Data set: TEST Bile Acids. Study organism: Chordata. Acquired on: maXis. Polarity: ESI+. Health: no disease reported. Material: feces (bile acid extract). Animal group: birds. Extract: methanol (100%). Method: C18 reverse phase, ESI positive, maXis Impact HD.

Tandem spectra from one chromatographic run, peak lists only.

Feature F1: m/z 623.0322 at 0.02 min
[(623.033;100) | (540.006;95) | (477.989;34) | (558.016;29) | (475.992;20) | (393.970;18) | (455.987;17) | (415.973;14) | (413.979;14) | (541.011;13) | (331.953;8) | (351.960;7) | (457.984;6) | (289.944;5) | (478.988;5) | (287.948;4) | (395.966;4)]

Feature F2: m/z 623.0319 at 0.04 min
[(623.031;100) | (540.006;95) | (477.989;36) | (558.016;30) | (475.993;20) | (393.970;17) | (455.988;15) | (415.973;13) | (413.977;12) | (541.008;11) | (331.955;10) | (351.961;8) | (457.984;6) | (478.987;5) | (289.945;5) | (287.947;4) | (353.956;4) | (559.018;4)]

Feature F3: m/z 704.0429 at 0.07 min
[(644.013;100) | (602.016;25) | (645.006;10) | (685.973;9) | (634.977;5)]

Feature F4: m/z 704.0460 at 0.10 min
[(644.011;100) | (602.020;17) | (645.010;14) | (685.964;5) | (474.906;4)]

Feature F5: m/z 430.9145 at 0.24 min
[(158.965;100) | (169.986;60) | (226.951;37) | (185.962;15) | (191.075;14) | (214.006;13) | (237.974;12) | (150.018;12) | (229.978;11) | (236.045;10) | (164.030;9) | (181.012;8) | (168.961;8) | (365.104;7) | (200.955;7) | (217.975;7) | (226.057;6) | (215.967;6)]

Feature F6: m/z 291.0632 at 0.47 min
[(138.055;100) | (166.047;25) | (139.058;17) | (245.054;6) | (109.066;5) | (274.041;5) | (276.046;4) | (229.000;4) | (95.051;4) | (209.088;4)]

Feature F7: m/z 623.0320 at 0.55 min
[(623.031;100) | (540.006;96) | (477.989;39) | (558.017;31) | (475.994;23) | (393.971;22) | (455.986;19) | (415.972;14) | (331.953;14) | (413.977;13) | (541.009;11) | (351.959;8) | (289.942;7) | (457.982;7) | (353.955;6) | (291.940;4) | (269.936;4) | (478.992;4)]

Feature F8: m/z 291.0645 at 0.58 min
[(138.055;100) | (166.052;38) | (139.058;21) | (126.022;16) | (167.059;11) | (95.048;6) | (199.122;5) | (110.076;5) | (207.015;4)]

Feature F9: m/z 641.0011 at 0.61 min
[(602.032;100) | (641.007;37) | (488.863;29)]

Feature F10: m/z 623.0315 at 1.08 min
[(540.006;100) | (623.032;98) | (477.989;40) | (558.015;34) | (475.993;23) | (393.971;19) | (455.989;19) | (415.974;14) | (541.009;13) | (413.977;12) | (331.954;11) | (351.959;9) | (289.943;7) | (457.983;6) | (478.988;5) | (291.937;5) | (395.967;5) | (269.937;4)]

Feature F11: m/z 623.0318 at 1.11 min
[(540.006;100) | (623.031;95) | (477.990;35) | (558.016;32) | (475.993;23) | (393.970;22) | (455.988;20) | (413.976;15) | (415.971;13) | (541.008;11) | (331.954;11) | (351.960;8) | (289.943;7) | (457.984;7) | (353.957;5) | (287.947;5) | (478.988;5) | (373.964;4)]

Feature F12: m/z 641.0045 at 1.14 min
[(602.021;100) | (641.003;14) | (405.950;13)]
